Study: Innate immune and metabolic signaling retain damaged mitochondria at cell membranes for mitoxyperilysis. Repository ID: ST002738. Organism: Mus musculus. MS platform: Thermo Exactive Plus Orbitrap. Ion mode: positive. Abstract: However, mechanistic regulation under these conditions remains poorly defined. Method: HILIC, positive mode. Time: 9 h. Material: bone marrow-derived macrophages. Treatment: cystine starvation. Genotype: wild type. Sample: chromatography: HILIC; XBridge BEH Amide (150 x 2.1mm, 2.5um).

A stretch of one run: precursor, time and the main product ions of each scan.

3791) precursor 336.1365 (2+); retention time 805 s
25-100%: 56.0498 / 104.0528 / 188.0705. 5-25%: 61.0108 / 146.0600 / 159.0916 / 205.0970. 0-5%: 86.0964 / 101.0709 / 120.0807 / 130.0651 / 132.0808 / 144.0807 / 159.0586 / 245.1102 / 271.1071 / 288.1338 / 290.1312.

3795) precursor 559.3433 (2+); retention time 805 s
25-100%: 86.0964 / 159.0277. 5-25%: 171.1127 / 173.1284 / 202.0822 / 228.1340 / 269.1604 / 287.1709 / 291.0695 / 297.1552 / 315.1657. 0-5%: 145.0608 / 154.1590 / 155.1178 / 184.0717 / 201.1233 / 240.1340 / 270.1444.

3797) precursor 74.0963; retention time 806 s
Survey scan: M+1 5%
25-100%: 74.0964. 0-5%: 74.0600.

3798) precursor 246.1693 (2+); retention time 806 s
25-100%: 85.0284 / 86.0964 / 87.0998. 5-25%: 60.0810 / 187.0965 / 246.1696. 0-5%: 57.0702 / 69.0700 / 70.0733 / 85.0648 / 132.1019 / 133.1051 / 144.1020.

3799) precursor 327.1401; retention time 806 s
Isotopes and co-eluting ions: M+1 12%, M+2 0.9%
25-100%: 59.0606. 0-5%: 137.0458.

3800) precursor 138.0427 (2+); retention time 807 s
25-100%: 138.0431. 0-5%: 95.0434 / 110.0350 / 111.0381 / 120.0386.

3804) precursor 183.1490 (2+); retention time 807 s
25-100%: 138.1277. 5-25%: 183.1492.

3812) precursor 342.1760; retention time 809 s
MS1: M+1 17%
25-100%: 74.0964 / 137.0458. 0-5%: 70.0652 / 86.0964.

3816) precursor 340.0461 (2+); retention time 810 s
25-100%: 71.0370 / 72.0808 / 73.0340 / 137.0457. 5-25%: 92.4299 / 160.8947 / 165.7354 / 221.3500 / 227.7956 / 228.9604 / 229.1828 / 249.2865 / 273.1971 / 288.9374 / 296.6665 / 324.6719 / 332.9228 / 343.7093.

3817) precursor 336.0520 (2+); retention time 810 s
25-100%: 56.0498 / 104.0528 / 188.0706. 5-25%: 61.0109 / 101.0709 / 146.0600 / 159.0916 / 205.0970. 0-5%: 86.0964 / 120.0808 / 130.0652 / 132.0807 / 144.0808 / 159.0586 / 245.1101 / 271.1075 / 288.1335 / 290.1313.

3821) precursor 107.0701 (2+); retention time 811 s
25-100%: 89.0597. 0-5%: 50.1795 / 51.1153 / 51.9740 / 52.1940 / 56.3500 / 59.6256 / 61.0348 / 61.7419 / 63.0442 / 78.8059 / 82.9436 / 83.4997 / 101.3160 / 105.1528 / 107.0703 / 110.6189 / 114.7736.

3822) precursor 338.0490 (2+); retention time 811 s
25-100%: 56.0498 / 106.0486 / 188.0706 / 205.0970. 5-25%: 63.0066 / 71.0371 / 91.6224 / 104.0528 / 105.0561 / 146.0600 / 159.0917 / 189.0736 / 190.0764. 0-5%: 61.0108 / 86.0964 / 182.0812 / 183.0848 / 206.1004.

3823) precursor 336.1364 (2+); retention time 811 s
25-100%: 56.0498 / 104.0528 / 188.0705. 5-25%: 61.0108 / 101.0709 / 146.0600 / 159.0916 / 205.0970. 0-5%: 86.0964 / 120.0807 / 130.0651 / 144.0809 / 159.0585 / 170.0598 / 245.1103 / 271.1071 / 288.1337 / 290.1318.

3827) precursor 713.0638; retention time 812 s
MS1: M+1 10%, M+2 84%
25-100%: 177.0435 / 179.0406. 5-25%: 71.0371 / 88.0636 / 181.0376 / 283.0496 / 285.0464 / 287.0435 / 340.0464. 0-5%: 73.0341 / 90.0605 / 126.0549 / 144.0654 / 264.2680 / 336.0675 / 338.0512 / 470.4159 / 518.9542.

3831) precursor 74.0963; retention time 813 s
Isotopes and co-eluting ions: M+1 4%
25-100%: 74.0964. 0-5%: 74.0600.

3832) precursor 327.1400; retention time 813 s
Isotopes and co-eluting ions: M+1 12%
25-100%: 59.0606. 0-5%: 137.0458.

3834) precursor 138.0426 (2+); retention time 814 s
25-100%: 138.0430. 0-5%: 95.0433 / 111.0382 / 120.0385.

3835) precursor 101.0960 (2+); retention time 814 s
25-100%: 57.0702. 5-25%: 53.0025 / 55.0545. 0-5%: 53.0389 / 59.0494 / 59.0606 / 60.0446.

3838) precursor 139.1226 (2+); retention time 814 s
25-100%: 139.1229. 5-25%: 68.9972 / 111.0916. 0-5%: 70.0651 / 80.9479 / 84.0807 / 94.0651 / 96.0806 / 97.0648 / 97.0760 / 98.0964 / 111.0076 / 112.0390 / 119.0352 / 122.0962.

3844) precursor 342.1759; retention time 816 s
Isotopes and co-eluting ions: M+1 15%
25-100%: 74.0964 / 137.0458. 0-5%: 70.0652.

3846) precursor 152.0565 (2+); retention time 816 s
25-100%: 152.0565. 0-5%: 110.0348 / 128.0452 / 135.0300.

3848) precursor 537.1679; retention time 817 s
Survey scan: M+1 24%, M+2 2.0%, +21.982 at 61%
25-100%: 137.0457.

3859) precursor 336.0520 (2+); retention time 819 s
25-100%: 56.0498 / 104.0528 / 120.0807 / 159.0916 / 170.0600 / 188.0705. 5-25%: 61.0109 / 86.0964 / 130.0651 / 132.0807 / 143.1179 / 144.0808 / 146.0601 / 177.1024 / 205.0971. 0-5%: 71.0370 / 101.0709 / 159.0590.

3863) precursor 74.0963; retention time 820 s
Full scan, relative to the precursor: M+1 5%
25-100%: 74.0964. 0-5%: 57.0450.

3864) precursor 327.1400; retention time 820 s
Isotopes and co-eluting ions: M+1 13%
25-100%: 59.0606. 0-5%: 137.0458.

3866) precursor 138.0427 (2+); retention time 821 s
25-100%: 138.0431. 0-5%: 95.0433 / 96.0443 / 111.0381 / 120.0385.

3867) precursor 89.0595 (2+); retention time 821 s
25-100%: 89.0596. 5-25%: 72.0443. 0-5%: 56.4640 / 65.2215 / 66.6679 / 72.0808 / 72.9370 / 74.7056 / 87.0040 / 103.6850.

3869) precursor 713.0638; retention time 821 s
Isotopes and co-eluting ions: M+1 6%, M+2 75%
25-100%: 177.0435 / 179.0405. 5-25%: 71.0371 / 73.0341 / 88.0635 / 181.0376 / 283.0496 / 285.0465 / 287.0438 / 338.0490 / 340.0463. 0-5%: 90.0607 / 138.0551 / 255.0087 / 264.2680 / 289.0409 / 336.0505 / 355.7632.

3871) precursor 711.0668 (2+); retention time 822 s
25-100%: 177.0434 / 179.0405. 5-25%: 71.0370 / 88.0635 / 181.0372 / 283.0493 / 285.0466 / 338.0494. 0-5%: 73.0341 / 105.0902 / 230.0470 / 264.2688 / 287.0434 / 336.0513 / 354.7132 / 510.6740 / 540.5446 / 565.1271.

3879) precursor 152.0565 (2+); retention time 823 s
25-100%: 152.0567. 0-5%: 109.0509 / 110.0349 / 128.0455 / 135.0301.
